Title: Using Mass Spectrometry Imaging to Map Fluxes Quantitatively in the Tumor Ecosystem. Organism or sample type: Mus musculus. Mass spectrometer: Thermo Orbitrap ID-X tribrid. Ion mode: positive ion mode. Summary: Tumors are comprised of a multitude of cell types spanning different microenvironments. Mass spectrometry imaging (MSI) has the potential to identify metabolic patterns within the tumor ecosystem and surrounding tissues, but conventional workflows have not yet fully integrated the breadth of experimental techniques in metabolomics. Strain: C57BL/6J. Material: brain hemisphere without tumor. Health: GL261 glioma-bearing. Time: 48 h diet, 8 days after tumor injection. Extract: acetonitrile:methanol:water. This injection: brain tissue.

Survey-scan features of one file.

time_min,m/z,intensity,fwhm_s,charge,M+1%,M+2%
3.60,194.048,2.6e3,13,-,-,-
3.60,124.039,2.6e3,23,-,-,-
3.60,129.102,2.4e3,29,-,-,-
3.63,121.082,3.4e4,8,-,-,-
3.63,131.049,3.0e4,13,1,12,-
3.63,167.087,2.9e4,11,1,22,-
3.63,90.091,1.4e4,15,-,-,-
3.63,93.070,1.3e4,11,-,-,-
3.63,95.049,8.5e3,10,-,-,-
3.63,404.218,8.2e3,13,-,-,-
3.63,116.037,5.9e3,21,-,-,-
3.63,87.044,4.4e3,25,-,-,-
3.63,124.076,4.1e3,29,-,-,-
3.63,144.065,3.7e3,34,-,-,-
3.63,811.685,3.6e3,34,-,-,-
3.63,77.039,3.6e3,13,-,-,-
3.63,354.166,3.5e3,15,-,-,-
3.63,352.115,3.3e3,8,-,-,-
3.63,200.128,3.2e3,36,-,-,-
3.63,99.055,3.1e3,8,-,-,-
3.63,163.075,3.1e3,19,-,-,-
3.63,377.174,3.0e3,15,-,-,-
3.63,442.207,3.0e3,15,-,-,-
3.63,103.955,2.9e3,17,-,-,-
3.63,97.065,2.4e3,21,-,-,-
3.63,680.480,2.3e3,19,-,-,-
3.67,91.054,5.6e4,15,1,7,-
3.67,112.050,3.5e4,19,-,-,-
3.67,76.076,3.4e4,13,-,-,-
3.67,276.180,1.7e4,17,1,16,-
3.67,107.049,1.0e4,11,-,-,-
3.67,145.134,8.4e3,8,-,-,-
3.67,86.060,7.3e3,21,-,-,-
3.67,103.075,7.2e3,10,-,-,-
3.67,167.083,6.2e3,10,-,-,-
3.67,199.180,6.0e3,17,-,-,-
3.67,172.116,5.9e3,11,-,-,-
3.67,82.048,5.8e3,23,-,-,-
3.67,194.117,5.5e3,32,-,-,-
3.67,522.003,5.1e3,11,-,-,-
3.67,192.138,3.4e3,21,-,-,-
3.67,290.269,3.3e3,27,-,-,-
3.67,228.123,3.3e3,17,-,-,-
3.67,791.562,3.1e3,19,-,-,-
3.67,100.112,3.1e3,31,-,-,-
3.67,210.050,3.0e3,8,-,-,-
3.67,97.076,2.9e3,23,-,-,-
3.67,94.065,2.8e3,21,-,-,-
3.67,167.082,2.6e3,19,-,-,-
3.67,121.065,2.4e3,23,-,-,-
3.70,212.092,6.7e4,10,-,-,-
3.70,91.053,9.1e3,13,-,-,-
3.70,95.060,6.8e3,13,-,-,-
3.70,76.075,6.3e3,15,-,-,-
3.70,121.078,6.0e3,13,-,-,-
3.70,228.196,4.2e3,29,-,-,-
3.70,132.065,3.5e3,29,-,-,-
3.70,78.009,2.8e3,55,-,-,-
3.73,92.037,4.1e4,13,-,-,-
3.73,157.059,1.5e4,21,-,-,-
3.73,144.980,1.2e4,36,-,-,-
3.76,269.107,5.4e4,8,-,-,-
3.76,268.099,4.9e4,8,-,-,-
3.76,136.060,1.6e4,8,-,-,-
3.76,762.598,1.3e4,38,1,57,-
3.76,152.057,5.3e3,27,-,-,-
3.76,332.186,5.1e3,17,-,-,-
3.76,642.418,3.8e3,21,-,-,-
3.76,276.195,3.0e3,17,-,-,-
3.76,203.139,2.9e3,12,-,-,-
3.76,81.053,2.5e3,25,-,-,-
3.79,146.980,3.4e4,38,-,-,-
3.79,234.077,1.5e4,74,-,-,-
3.79,114.091,1.3e4,17,-,-,-
3.79,133.063,1.1e4,30,-,-,-
3.79,93.045,9.8e3,31,-,-,-
3.79,90.091,8.8e3,15,-,-,-
3.79,184.063,6.2e3,10,-,-,-
3.79,188.070,5.1e3,12,-,-,-
3.79,117.032,4.8e3,12,-,-,-
3.79,227.139,4.8e3,34,-,-,-
3.79,228.098,4.4e3,8,-,-,-
3.79,400.244,3.6e3,27,-,-,-
3.79,413.141,3.4e3,19,-,-,-
3.79,97.065,2.6e3,10,-,-,-
3.83,190.107,3.0e4,15,-,-,-
3.83,138.091,2.1e4,15,1,14,-
3.83,106.052,1.2e4,10,-,-,-
3.83,123.964,6.0e3,25,-,-,-
3.83,72.081,4.3e3,17,-,-,-
3.83,151.061,4.0e3,12,-,-,-
3.83,145.985,3.8e3,12,-,-,-
3.83,201.087,3.5e3,21,-,-,-
3.86,104.071,6.7e4,36,-,-,-
3.86,111.055,2.9e4,23,-,-,-
3.86,616.176,1.2e4,32,-,-,-
3.86,127.071,1.1e4,13,-,-,-
3.86,116.071,1.1e4,32,-,-,-
3.86,162.112,8.4e3,12,-,-,-
3.86,194.048,6.9e3,8,-,-,-
